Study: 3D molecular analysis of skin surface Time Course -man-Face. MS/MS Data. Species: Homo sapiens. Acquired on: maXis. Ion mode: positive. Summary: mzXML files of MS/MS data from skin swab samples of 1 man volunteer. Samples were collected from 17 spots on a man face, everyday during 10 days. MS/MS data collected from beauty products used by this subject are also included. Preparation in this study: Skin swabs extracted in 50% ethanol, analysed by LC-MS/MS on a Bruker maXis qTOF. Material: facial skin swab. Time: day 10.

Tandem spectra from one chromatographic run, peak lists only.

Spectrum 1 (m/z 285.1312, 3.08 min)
285.131/100|283.157/11|283.132/19|275.260/17|267.129/10|266.248/13|265.190/13|258.895/16|256.107/11|253.147/11|243.221/18|230.969/19|228.108/15|223.199/18|219.223/16|218.934/13|213.029/11|197.089/15|153.132/15|141.093/15|136.049/14|109.104/14

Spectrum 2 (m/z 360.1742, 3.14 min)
360.175/100|358.265/6|358.166/3|357.711/4|357.667/3|357.221/3|357.161/4|349.185/3|347.175/3|327.711/5|311.083/4|305.154/3|278.160/4|271.076/4|245.185/7|245.071/3|227.178/12|219.125/4|199.181/6|197.091/4|133.086/3|132.104/4

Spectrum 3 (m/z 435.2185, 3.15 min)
435.218/100|433.523/13|433.207/11|425.919/9|419.218/8|416.232/10|404.708/14|396.676/9|384.655/8|381.212/11|367.160/9|350.982/9|333.174/8|314.847/9|263.133/10|218.131/9|178.988/8|166.060/9|160.991/8|151.075/9|111.045/11|110.074/10

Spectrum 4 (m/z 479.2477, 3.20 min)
479.248/100|476.230/16|464.899/17|463.089/14|459.264/16|457.896/13|457.751/12|413.253/15|406.235/13|404.208/11|367.950/11|350.691/14|326.167/12|262.146/12|239.150/16|239.116/16|219.131/13|193.124/13|155.009/16|137.061/11|122.087/11|121.082/12

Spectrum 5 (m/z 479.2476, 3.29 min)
479.245/100|477.474/11|477.271/11|476.242/9|468.747/11|468.258/18|459.243/10|448.741/12|443.727/9|415.246/13|413.233/11|397.208/10|338.700/10|326.973/11|316.184/10|305.168/9|285.188/13|233.140/10|213.168/10|133.084/13|111.045/10|110.930/9

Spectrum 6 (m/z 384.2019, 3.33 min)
384.203/100|382.695/12|382.187/29|381.700/6|381.202/6|373.202/5|369.440/6|369.172/7|366.249/7|322.689/6|314.166/5|307.174/5|305.141/5|295.217/6|262.133/5|228.086/7|205.135/5|177.112/5|157.048/6|150.996/5|110.063/5|99.059/5

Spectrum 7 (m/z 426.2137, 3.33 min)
426.213/100|423.708/3|421.858/2|415.708/4|415.207/2|389.852/2|368.698/2|360.796/2|345.670/2|274.142/3|262.133/3|252.118/3|241.139/3|221.142/2|209.047/2|189.099/2|166.093/3|163.088/2|159.092/3|133.084/2|131.074/3|99.045/2

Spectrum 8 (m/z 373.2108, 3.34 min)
371.236/30|371.209/31|371.158/74|362.222/42|351.854/56|337.175/42|325.129/43|319.369/54|303.138/30|289.192/48|245.142/33|243.040/36|238.092/46|229.070/35|215.102/61|210.116/100|191.055/36|189.107/48|188.107/41|160.140/35|135.993/62|133.089/51

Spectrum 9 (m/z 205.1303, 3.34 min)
205.129/100|203.040/33|197.136/27|193.055/26|179.129/25|178.118/48|177.863/37|132.078/29|116.975/21

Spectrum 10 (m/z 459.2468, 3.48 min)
457.560/43|457.236/100|457.138/57|429.216/44|427.867/35|425.846/43|415.717/32|415.212/53|408.235/35|393.206/41|390.690/43|384.710/36|318.174/38|307.175/34|305.158/57|296.148/35|274.137/44|252.122/34|213.158/34|189.053/38|186.084/39|120.076/33

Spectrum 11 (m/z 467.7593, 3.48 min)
467.756/37|466.183/32|459.245/70|456.772/35|455.213/44|445.229/54|444.893/100|443.217/37|437.239/33|435.207/31|413.188/33|411.459/37|384.202/31|343.203/33|340.681/37|296.148/36|265.174/33|245.136/38|199.089/31|167.021/38|151.038/33|117.092/32

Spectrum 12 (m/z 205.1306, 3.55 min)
205.130/100|179.116/10|178.119/29|177.967/7|175.203/10|173.860/3|173.052/10|147.827/10|146.058/12|142.900/11|132.954/10|120.057/12|93.960/7

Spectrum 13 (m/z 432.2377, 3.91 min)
430.722/31|430.211/24|414.220/29|396.121/34|364.845/24|311.213/66|294.230/26|293.223/24|276.943/35|236.124/31|233.109/31|219.061/39|211.139/24|173.116/100|160.085/36|156.106/26|155.100/32|146.068/34|141.086/44|133.075/26|132.042/35|123.074/24

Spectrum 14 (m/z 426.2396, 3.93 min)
426.240/100|424.278/28|424.229/12|421.675/13|412.764/26|408.263/21|408.223/17|407.226/17|402.293/17|360.845/33|310.199/25|292.107/20|285.168/22|275.138/21|265.106/24|237.067/21|225.147/26|223.088/27|191.185/18|177.052/21|163.109/14|147.099/22

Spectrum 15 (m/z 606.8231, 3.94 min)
605.196/63|604.645/100|603.930/86|603.300/91|572.099/48|571.338/60|549.160/60|507.129/69|486.388/52|470.770/48|423.254/63|420.274/65|419.136/71|341.240/51|337.098/61|329.172/57|322.182/61|283.162/71|232.845/69|230.975/60|223.145/63|192.091/49

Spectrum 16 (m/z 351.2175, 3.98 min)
349.265/42|349.228/40|349.184/100|349.157/40|336.233/6|334.243/44|334.206/8|331.240/24|283.148/58|268.177/43|259.202/46|235.168/52|231.096/56|228.119/48|200.163/37|189.137/37|145.093/57|139.149/44|136.047/40|121.106/51|119.090/64

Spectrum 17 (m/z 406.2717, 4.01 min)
369.188/58|360.849/61|359.712/85|339.221/61|317.052/54|287.155/83|270.199/61|247.145/59|245.167/47|237.110/61|235.199/56|232.171/95|232.129/64|219.155/61|210.128/100|197.094/86|189.107/64|155.106/53|154.089/49|124.085/78|116.963/51|107.079/93

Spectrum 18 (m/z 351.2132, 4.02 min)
351.215/100|349.269/20|349.220/15|349.191/26|347.107/16|335.139/8|324.272/14|321.240/18|317.176/6|312.876/18|304.102/5|283.158/14|235.086/18|172.077/15|150.086/2|75.062/14

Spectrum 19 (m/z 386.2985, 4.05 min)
386.301/30|384.214/46|356.124/41|349.242/36|313.137/34|301.204/32|273.092/29|247.206/32|239.079/37|228.210/30|228.189/29|227.175/100|225.111/31|224.249/31|215.122/39|201.203/40|200.190/38|200.157/48|199.181/36|161.132/36|160.133/67|125.094/39

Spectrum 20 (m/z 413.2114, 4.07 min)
413.214/100|411.192/19|410.252/26|410.184/20|398.979/35|394.250/14|393.172/17|391.319/19|353.245/21|341.225/18|323.230/38|313.130/25|301.121/28|300.172/27|297.173/21|294.178/19|265.103/19|245.061/29|227.134/19|213.139/22|206.188/19|149.107/35

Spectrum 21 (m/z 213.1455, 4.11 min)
213.143/100|211.127/50|209.163/76|195.143/52|181.950/64|163.152/50|159.836/76|133.098/68

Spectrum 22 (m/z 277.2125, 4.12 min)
275.250/78|275.202/72|275.125/93|238.126/11|238.046/65|234.141/100|232.080/24|205.954/52|135.050/81

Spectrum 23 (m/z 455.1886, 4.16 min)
455.191/100|453.254/9|453.206/9|452.219/8|423.290/7|417.789/7|414.261/7|413.281/7|412.222/7|398.236/11|390.835/6|369.333/11|369.111/11|357.010/7|347.226/6|339.701/15|321.208/12|294.216/6|283.118/11|187.049/13|182.125/12|181.007/6

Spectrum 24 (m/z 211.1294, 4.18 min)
211.133/100|209.115/13|209.080/17|199.100/13|197.144/17|197.055/14|195.126/15|193.174/19|193.118/20|180.191/14|177.131/15|171.811/17|161.132/7|153.127/14|149.092/16|143.997/9|135.124/12|131.868/15|130.835/21|127.157/11|125.981/17|120.092/12

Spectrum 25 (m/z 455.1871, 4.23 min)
455.191/100|453.304/11|453.262/19|453.220/38|452.280/13|444.226/15|420.462/16|413.265/12|413.204/10|389.420/13|357.120/11|354.286/13|344.908/14|317.204/15|317.168/15|279.084/13|245.074/11|239.091/10|209.082/13|185.859/12|181.044/11|163.149/11

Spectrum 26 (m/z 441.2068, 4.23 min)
441.208/100|439.302/5|439.246/15|439.198/5|438.398/3|427.276/9|427.194/5|417.984/7|417.248/8|415.299/6|407.238/5|399.185/8|384.261/10|352.191/8|338.115/6|312.679/7|240.228/4|233.067/6|212.109/8|174.125/8

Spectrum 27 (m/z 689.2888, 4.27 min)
687.257/56|653.811/82|629.177/100|621.225/67|620.208/72|589.230/72|584.221/53|529.242/67|500.068/63|485.173/58|404.204/74|399.977/65|371.229/72|365.990/74|346.188/54|341.321/91|308.110/74|284.141/68|227.188/58|214.178/58|185.129/79|108.897/79

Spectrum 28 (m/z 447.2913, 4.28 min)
447.294/100|445.263/7|445.204/6|444.201/6|433.220/7|431.226/6|430.858/7|426.314/7|413.230/13|408.110/9|405.124/8|399.265/10|389.746/9|381.103/9|337.211/9|334.166/7|288.110/10|282.171/7|275.095/7|249.138/8|227.071/8|154.098/6

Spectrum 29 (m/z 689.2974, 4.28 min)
689.303/100|687.329/18|686.349/27|632.682/16|625.239/16|622.386/18|612.894/22|604.086/16|582.202/20|572.247/18|544.264/16|509.269/18|438.218/19|408.195/21|364.210/18|312.183/31|291.946/17|279.114/25|205.041/20|150.969/27|136.079/24|120.081/20

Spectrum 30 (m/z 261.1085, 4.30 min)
261.110/100|259.165/17|248.027/11|246.147/18|226.939/9|195.129/3|153.122/15|141.872/17|102.959/13

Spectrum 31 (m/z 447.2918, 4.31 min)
447.291/100|445.343/21|445.220/23|445.178/24|444.280/17|431.226/16|399.853/14|394.218/13|392.738/15|389.066/16|385.221/16|382.047/16|374.207/14|357.345/22|285.134/13|264.924/14|257.149/16|243.938/19|233.079/18|226.957/16|210.188/18|155.071/19

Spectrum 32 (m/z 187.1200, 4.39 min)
187.121/100|185.121/23|185.083/19|184.926/24|164.109/18|162.007/22|156.091/23|140.043/18|97.104/19

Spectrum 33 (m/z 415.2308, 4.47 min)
415.228/100|413.287/16|413.219/22|412.286/17|412.254/13|397.295/14|397.231/17|372.154/15|345.181/13|327.217/12|320.128/12|293.213/19|245.142/14|228.125/17|227.124/17|220.137/14|220.060/13|194.157/14|190.115/14|189.115/13|171.098/18|125.097/14

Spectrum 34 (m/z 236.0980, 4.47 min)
233.112/70|227.056/80|219.087/70|171.136/27|158.079/100|157.098/61|148.030/96|123.112/43|108.862/11|105.032/89

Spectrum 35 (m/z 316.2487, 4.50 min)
316.248/100|314.272/10|314.163/7|299.204/8|299.156/6|298.275/14|298.196/8|296.261/12|293.060/9|274.115/11|273.090/20|260.755/10|258.168/5|257.229/6|257.168/10|240.194/7|238.074/15|227.065/11|172.892/7|155.144/11|154.999/8|147.080/13

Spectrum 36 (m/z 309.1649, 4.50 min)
309.160/100|307.261/45|307.195/38|307.104/34|297.897/48|293.684/33|289.107/13|289.077/39|288.079/34|280.046/26|265.213/38|261.109/25|233.134/51|220.072/31|171.024/28|149.085/50|139.025/38|137.091/38|123.114/41

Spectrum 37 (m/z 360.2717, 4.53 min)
360.266/100|340.178/9|324.967/27|317.175/32|317.133/23|306.286/25|295.154/38|283.182/35|273.147/41|261.099/32|257.737/24|256.231/16|251.127/38|226.960/39|205.865/5

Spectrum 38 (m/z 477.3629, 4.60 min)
475.297/23|475.242/13|475.186/6|474.279/16|462.293/26|461.284/7|454.775/19|402.229/15|400.328/12|367.191/14|349.135/8|319.231/13|303.163/17|287.084/19|285.178/13|259.167/20|253.109/13|251.178/12|250.176/100|184.788/16|167.083/16|161.054/17

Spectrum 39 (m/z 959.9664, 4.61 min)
959.961/100|958.012/49|940.883/37|904.993/45|871.087/40|868.440/35|859.133/44|806.058/39|783.118/41|760.801/55|759.780/48|531.203/38|464.723/59|444.000/54|431.168/38|420.176/52|344.997/41|250.191/36|247.767/42|243.957/38|226.949/42|130.048/44

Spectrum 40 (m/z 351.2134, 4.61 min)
351.214/100|349.224/32|349.176/37|341.748/24|333.185/25|332.277/20|325.165/20|315.187/10|309.299/19|305.221/12|301.367/26|284.893/28|278.270/22|275.191/7|275.125/24|267.161/25|257.251/26|242.058/23|199.072/21|141.065/18|94.869/17

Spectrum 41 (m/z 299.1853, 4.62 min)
299.185/94|297.240/50|297.077/35|282.268/33|277.712/10|267.155/58|260.245/36|258.258/36|257.250/100|251.885/35|248.990/38|235.901/44|232.921/37|231.066/39|219.167/29|209.102/52|189.091/37|137.137/54|101.066/42|87.013/23

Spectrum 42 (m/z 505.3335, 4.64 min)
505.333/100|503.281/11|503.217/11|473.911/11|469.277/11|445.918/13|439.086/12|401.384/12|374.228/13|336.247/10|305.210/10|298.822/10|281.213/10|279.190/10|277.175/10|250.175/19|236.152/13|215.134/14|205.121/13|180.108/10|164.913/10|121.101/13

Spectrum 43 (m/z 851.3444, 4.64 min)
849.500/60|808.029/100|733.384/36|726.801/33|720.377/32|705.677/42|682.886/32|658.379/42|605.012/46|569.318/35|540.204/37|525.248/36|436.932/33|344.136/34|329.977/43|283.045/33|250.179/34|229.118/33|211.067/35|202.000/51|180.908/53|158.014/32

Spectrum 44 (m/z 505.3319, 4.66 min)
505.330/100|503.733/12|503.294/11|500.179/10|487.244/10|483.123/14|463.321/11|459.196/14|443.991/14|321.204/9|318.666/12|314.703/9|287.050/14|278.137/12|275.938/15|266.147/13|250.179/16|243.941/11|234.909/10|162.104/15|139.046/9|129.951/13

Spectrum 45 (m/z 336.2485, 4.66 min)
336.246/100|334.163/32|319.245/24|298.172/37|293.183/29|283.242/4|277.152/11|275.128/29|245.046/24|241.117/33|203.057/34|139.046/27

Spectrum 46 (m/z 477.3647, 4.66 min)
475.758/16|475.260/18|474.292/19|474.253/16|462.199/30|459.243/18|449.249/21|438.202/14|435.245/13|434.904/24|429.101/15|427.017/24|370.141/16|353.234/17|350.945/20|343.199/14|251.179/20|250.299/10|250.176/100|249.896/15|184.797/14|96.085/13

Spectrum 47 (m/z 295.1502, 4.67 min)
295.150/100|293.210/51|293.176/23|282.098/41|275.247/32|257.239/25|255.127/33|225.186/25|225.126/39|219.146/8|198.023/30|195.093/42|165.138/36|133.107/44

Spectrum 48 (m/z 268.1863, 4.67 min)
268.190/100|266.168/31|261.151/36|251.183/33|250.179/25|244.987/30|242.923/41|227.261/35|227.237/21|227.186/19|227.099/30|226.146/33|222.981/29|215.172/37|209.197/48|156.111/34|135.002/41|117.077/38|95.086/34

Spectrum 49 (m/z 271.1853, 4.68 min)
271.187/100|269.197/10|268.771/6|268.102/9|266.089/8|255.149/9|254.240/8|254.180/7|253.178/9|247.867/8|239.054/12|233.818/8|230.216/7|227.126/13|211.214/8|209.119/7|199.063/8|147.116/8|135.002/8|133.002/11|117.049/6|91.054/9

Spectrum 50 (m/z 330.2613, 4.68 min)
330.262/100|328.277/24|328.241/23|314.283/13|301.222/14|295.218/26|293.220/16|285.279/24|277.189/19|275.197/20|269.182/27|241.201/19|229.113/25|191.179/30|189.913/11|122.933/24|118.026/30

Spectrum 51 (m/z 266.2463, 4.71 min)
266.247/100|264.237/23|264.157/16|264.135/16|264.109/13|262.929/12|249.066/13|248.156/9|208.084/20|112.900/5|79.069/18

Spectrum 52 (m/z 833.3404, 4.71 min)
833.339/100|828.596/20|792.469/23|690.319/24|689.327/30|642.254/20|619.319/21|529.301/20|522.205/22|519.325/19|517.291/23|500.308/24|463.171/21|457.282/58|426.790/27|417.102/23|399.038/22|372.830/21|326.268/19|318.176/20|273.187/21|207.129/23

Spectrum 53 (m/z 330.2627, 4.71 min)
330.263/100|328.244/39|312.229/13|311.220/36|310.704/25|294.247/30|293.216/27|287.107/11|285.168/27|277.208/32|274.742/21|272.040/12|271.883/44|253.112/16|249.176/23|243.891/40|211.897/4|211.124/48|210.174/29|168.994/29|144.097/30

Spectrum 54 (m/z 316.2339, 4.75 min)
316.238/100|314.198/25|297.252/30|296.268/20|280.242/15|279.253/20|278.250/72|271.151/13|263.194/22|248.240/23|233.155/20|195.176/18|185.045/43|172.134/27|154.138/31|147.077/23|143.827/33|121.099/13|113.046/24|111.055/26|110.061/25

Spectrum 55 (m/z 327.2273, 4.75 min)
325.269/33|325.187/51|324.258/8|323.301/21|323.244/24|312.148/38|311.213/28|310.219/57|310.213/24|310.198/38|309.222/43|294.182/47|291.202/47|285.280/64|266.248/86|198.184/39|147.072/13|131.028/34|130.049/100|129.060/46|121.093/43

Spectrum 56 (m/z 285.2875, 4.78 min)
285.290/100|283.182/5|277.842/5|276.272/5|269.826/6|268.158/3|267.155/6|250.147/5|243.832/4|243.283/6|243.233/4|242.743/4|241.241/6|240.233/15|238.193/6|204.042/5|199.991/8|189.839/8|139.944/3|110.846/4|109.107/6|98.986/6

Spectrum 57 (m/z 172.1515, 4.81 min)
170.122/87|156.958/100|152.954/67|145.097/100|110.107/80

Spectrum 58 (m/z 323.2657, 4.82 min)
323.267/100|321.238/10|320.972/8|298.093/9|294.253/7|293.145/9|280.225/7|278.127/11|273.141/8|272.164/7|263.219/11|262.212/58|257.120/7|255.142/3|247.200/8|220.773/10|183.093/7|151.187/9|114.910/9

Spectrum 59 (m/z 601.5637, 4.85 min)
599.561/32|598.309/30|595.309/26|580.345/28|572.309/24|449.025/27|437.452/26|421.074/26|394.879/24|334.876/23|314.194/36|312.251/36|312.181/25|311.273/37|311.185/100|307.161/31|301.276/28|243.941/33|240.229/28|217.808/24|203.973/34|87.054/23

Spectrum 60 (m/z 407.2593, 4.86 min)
405.248/100|404.256/36|388.258/40|367.160/45|366.081/51|360.823/52|341.236/46|331.190/36|329.045/42|324.240/36|323.903/30|311.175/31|305.137/48|295.248/37|293.220/48|273.746/27|273.072/48|246.078/29|235.177/52|226.954/63|135.004/54|132.940/37

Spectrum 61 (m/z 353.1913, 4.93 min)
353.194/63|351.236/55|351.205/100|350.993/54|350.877/22|333.229/40|320.221/39|317.237/42|304.248/44|295.217/8|292.999/47|292.862/35|271.174/49|252.995/41|245.024/32|233.855/26|199.128/39|195.001/26|176.113/17|167.108/49|159.972/37|142.017/45

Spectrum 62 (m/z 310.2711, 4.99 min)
310.271/100|308.743/8|308.265/16|308.195/16|294.124/13|293.213/16|277.202/16|271.266/22|247.964/11|245.186/15|243.307/14|240.086/19|190.080/11|167.925/16|129.069/22|121.034/9

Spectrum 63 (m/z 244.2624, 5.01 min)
244.263/100|242.212/25|227.128/7|225.183/30|224.971/22|216.274/14|209.183/29|201.994/20|190.170/16|178.097/20|165.161/21|135.063/33|130.078/23|98.110/31
